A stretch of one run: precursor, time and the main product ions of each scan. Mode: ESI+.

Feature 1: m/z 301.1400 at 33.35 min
105.0608(4%); 155.0859(3%); 171.1527(20%); 183.0797(3%); 189.0528(7%); 200.9605(10%); 240.0222(26%); 241.0618(6%); 242.0110(13%); 242.8865(9%); 245.1014(100%); 245.7636(6%); 259.2511(7%); 260.2542(5%); 283.0945(13%); 284.7459(9%)

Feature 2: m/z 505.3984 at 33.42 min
253.0945(22%); 329.3791(9%); 333.2074(10%); 347.1624(8%); 377.2277(10%); 385.2262(9%); 387.0569(10%); 389.0288(13%); 389.8452(15%); 393.0071(17%); 417.2752(10%); 420.0683(16%); 421.0324(26%); 422.9444(9%); 429.3199(16%); 436.9307(8%); 445.1180(27%); 446.0175(11%); 447.2360(42%); 448.1558(11%); 460.4318(17%); 463.3211(15%); 469.2858(17%); 470.0450(8%); 487.4075(100%); 488.1560(23%); 496.8242(74%); 497.4475(18%)

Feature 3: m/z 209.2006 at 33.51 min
139.0979(27%); 149.0078(100%); 166.1263(2%); 167.0260(51%); 191.0187(79%)

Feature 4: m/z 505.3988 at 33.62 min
267.0147(4%); 319.2003(5%); 321.1052(4%); 323.9930(5%); 329.2324(12%); 331.1575(4%); 371.2841(5%); 385.2350(4%); 387.0240(6%); 388.0422(5%); 389.1112(6%); 411.0248(4%); 418.1569(4%); 420.0333(9%); 420.9124(9%); 445.2431(19%); 446.0984(15%); 447.1232(28%); 448.0319(10%); 463.0322(9%); 463.7120(4%); 469.1229(12%); 470.0192(4%); 477.5771(4%); 478.9755(5%); 487.2049(39%); 488.2127(12%); 497.0450(100%)

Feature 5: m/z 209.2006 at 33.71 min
100.1118(5%); 139.0708(21%); 148.9840(100%); 153.1568(4%); 166.9466(56%); 182.1335(24%); 190.9593(79%)

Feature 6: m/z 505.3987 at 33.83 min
227.2271(13%); 253.0641(15%); 269.0508(15%); 282.9193(12%); 302.9686(11%); 355.2253(12%); 371.1705(13%); 377.1121(13%); 386.8932(22%); 389.0162(39%); 407.3439(10%); 420.1133(24%); 421.0152(16%); 423.0497(17%); 429.1783(11%); 431.2639(14%); 445.0941(68%); 446.1566(14%); 447.1583(69%); 449.3262(12%); 461.1974(16%); 463.4340(13%); 469.2881(25%); 486.6739(29%); 487.4322(100%); 488.3455(22%); 496.2489(14%); 497.1691(95%)

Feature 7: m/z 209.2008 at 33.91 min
139.1024(20%); 149.0484(100%); 153.1893(3%); 167.0363(54%); 182.1870(25%); 191.0641(76%)

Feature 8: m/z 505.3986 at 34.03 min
176.8644(6%); 252.9096(10%); 329.3330(24%); 349.1259(7%); 363.8926(6%); 369.1910(11%); 385.1719(7%); 388.0474(5%); 388.9158(9%); 390.1327(7%); 417.1507(8%); 419.9246(12%); 420.9299(11%); 423.0064(7%); 431.3270(7%); 445.1956(50%); 446.9315(61%); 447.9566(11%); 463.2444(18%); 467.1593(8%); 468.7753(9%); 469.4192(11%); 477.5154(6%); 478.4742(5%); 487.2896(86%); 488.2443(27%); 496.7589(100%); 497.6050(15%)

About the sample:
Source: Homo sapiens
Preparation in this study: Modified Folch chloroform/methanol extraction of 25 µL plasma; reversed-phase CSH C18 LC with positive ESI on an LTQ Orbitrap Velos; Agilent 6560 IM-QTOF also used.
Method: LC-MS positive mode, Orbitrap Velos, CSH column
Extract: modified Folch chloroform/methanol
Material: plasma
Data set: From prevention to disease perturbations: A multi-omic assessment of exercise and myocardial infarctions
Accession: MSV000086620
